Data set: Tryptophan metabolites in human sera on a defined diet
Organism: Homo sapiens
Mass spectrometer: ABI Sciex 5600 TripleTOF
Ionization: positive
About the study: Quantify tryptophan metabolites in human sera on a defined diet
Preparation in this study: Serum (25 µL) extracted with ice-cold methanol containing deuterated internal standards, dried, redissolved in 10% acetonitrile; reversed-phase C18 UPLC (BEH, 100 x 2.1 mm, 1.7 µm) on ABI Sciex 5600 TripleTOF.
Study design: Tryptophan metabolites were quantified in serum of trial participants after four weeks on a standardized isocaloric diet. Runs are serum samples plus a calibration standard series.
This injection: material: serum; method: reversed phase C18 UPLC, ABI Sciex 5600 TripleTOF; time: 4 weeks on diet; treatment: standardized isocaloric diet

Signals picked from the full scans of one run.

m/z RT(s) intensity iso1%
352.351 30 1.1e3 -
82.019 37 8.0e2 -
53.021 37 7.4e2 -
110.017 39 2.2e3 -
130.097 42 1.6e3 -
175.136 44 5.4e3 -
219.105 44 2.4e3 -
170.108 44 2.1e3 -
156.091 44 1.6e3 9
147.126 44 1.3e3 10
499.962 48 1.7e3 -
431.968 53 2.7e3 34
363.970 53 1.7e3 -
228.980 53 7.8e2 -
310.946 53 7.5e2 -
364.971 53 7.4e2 -
197.120 53 7.3e2 -
244.950 53 7.0e2 -
355.096 53 7.0e2 -
158.979 55 4.6e4 -
203.073 58 5.4e4 18
140.081 58 1.1e4 -
162.128 58 9.8e3 -
147.090 58 7.0e3 -
114.075 58 3.8e3 -
298.086 58 2.3e3 -
104.115 58 1.9e3 -
129.077 58 1.2e3 -
138.066 58 9.2e2 -
219.050 58 7.0e2 -
116.080 60 8.7e3 -
61.043 60 7.1e3 -
70.069 60 2.8e3 -
245.100 60 2.3e3 -
284.111 60 7.5e2 -
72.086 62 1.1e4 -
276.149 62 5.7e3 -
166.099 62 3.1e3 -
55.057 62 1.6e3 -
370.115 62 1.5e3 -
365.147 62 1.4e3 -
145.118 62 1.3e3 -
230.120 62 1.2e3 -
294.036 65 1.9e3 -
414.093 65 1.3e3 -
187.076 65 1.1e3 19
163.075 65 8.6e2 -
229.178 67 3.4e3 17
241.180 67 1.0e3 24
130.097 69 1.4e4 -
54.012 69 7.1e3 -
156.091 69 9.1e2 -
56.052 69 8.9e2 -
102.063 69 8.6e2 -
130.978 69 8.5e2 -
96.968 69 7.9e2 -
158.976 69 6.9e2 -
79.027 71 3.1e4 -
169.051 71 1.5e4 -
185.049 71 1.5e3 -
142.037 71 1.2e3 -
137.058 74 6.4e3 -
91.061 74 9.2e2 -
137.089 74 9.0e2 -
206.008 76 1.6e3 -
234.006 76 1.5e3 -
132.114 78 1.2e4 8
86.103 78 1.2e4 6
186.077 90 6.8e2 -
130.061 92 1.5e3 8
294.187 101 1.6e3 25
276.175 101 1.5e3 17
129.080 101 7.4e2 -
225.281 101 7.4e2 -
86.066 104 2.6e3 7
153.080 106 2.6e3 14
353.358 106 8.2e2 -
352.353 106 6.9e2 -
232.178 120 1.4e3 -
192.085 124 1.0e3 15
209.113 124 1.0e3 -
68.016 127 8.8e2 -
166.102 134 6.0e4 13
120.091 134 5.9e4 12
103.063 134 3.8e3 10
149.074 134 2.8e3 12
131.061 134 2.3e3 11
107.058 134 1.1e3 -
247.155 140 9.9e2 16
352.352 157 8.1e2 -
328.175 159 2.9e3 -
310.162 159 2.4e3 -
100.083 161 1.2e3 -
87.087 168 2.3e3 -
204.029 168 1.1e3 -
188.089 180 8.2e4 -
205.118 180 4.4e4 -
189.092 180 2.2e4 -
146.073 180 7.7e3 11
159.106 180 4.5e3 13
144.094 180 3.5e3 -
130.076 180 1.4e3 -
227.103 180 8.8e2 -
207.124 180 7.1e2 -
221.115 180 7.0e2 -
217.128 184 1.1e3 -
246.197 189 2.6e3 -
185.099 191 8.4e2 -
185.146 200 6.9e3 -
126.102 200 1.4e3 -
352.352 203 5.5e3 -
353.357 203 2.3e3 -
210.945 203 1.0e3 -
79.027 203 9.8e2 -
181.089 209 2.7e4 -
281.144 216 7.5e2 -
114.101 228 1.4e3 -
213.133 230 1.5e3 -
199.116 230 8.6e2 -
352.351 230 8.3e2 -
188.089 237 2.5e3 -
114.101 239 1.4e3 -
169.103 244 1.5e3 -
151.090 244 9.8e2 -
123.091 244 9.1e2 -
173.098 249 1.5e3 -
153.105 255 7.0e2 -
156.116 258 1.3e3 -
139.088 260 6.9e2 -
195.107 267 2.4e4 14
142.136 269 1.7e3 -
160.148 269 1.6e3 -
186.077 269 1.2e3 -
124.977 269 9.3e2 -
125.107 269 8.0e2 -
180.117 274 8.5e2 -
275.173 276 6.1e3 -
253.131 281 1.9e3 -
153.105 281 1.1e3 -
171.118 281 1.0e3 -
217.130 285 2.9e3 11
257.127 285 2.0e3 -
105.042 285 1.6e3 -
180.084 285 1.4e3 -
130.062 295 1.2e3 -
158.977 299 2.7e3 -
209.100 299 1.7e3 -
112.965 299 1.7e3 -
117.945 299 1.1e3 -
335.161 299 8.9e2 -
236.964 299 8.0e2 -
383.337 299 8.0e2 -
97.974 299 7.7e2 -
113.972 299 7.3e2 -
172.149 299 7.0e2 -
195.932 299 6.8e2 -
187.115 304 3.3e3 -
227.113 304 2.8e3 16
195.101 308 1.1e4 12
120.091 308 2.8e3 -
190.070 313 7.3e2 -
183.120 315 7.2e2 -
89.946 320 8.9e2 -
209.101 322 5.1e3 -
123.092 322 1.9e3 15
169.102 322 1.7e3 -
95.093 322 1.1e3 -
141.104 322 1.1e3 -
151.090 322 8.5e2 -
289.194 322 7.9e2 -
209.098 324 9.9e2 -
96.968 329 2.2e3 -
130.978 329 1.9e3 13
210.132 334 1.8e4 -
152.122 334 8.6e3 -
227.152 334 6.7e3 15
153.106 334 6.6e3 -
285.163 334 4.9e3 -
125.108 334 4.4e3 -
135.093 334 4.3e3 -
107.094 334 2.3e3 -
245.164 334 2.0e3 -
226.101 334 1.1e3 -
171.118 334 8.5e2 -
211.165 345 1.6e3 -
157.101 359 1.0e3 -
172.150 364 2.0e4 12
194.135 364 2.0e4 13
155.121 364 1.7e4 12
109.110 364 9.3e3 9
212.148 364 2.3e3 13
67.059 364 1.1e3 -
137.109 364 9.6e2 -
119.096 364 8.5e2 -
271.080 364 8.5e2 -
201.132 370 9.8e3 17
241.131 370 9.0e3 13
289.182 370 4.8e3 -
186.240 370 1.3e3 -
125.072 370 7.6e2 -
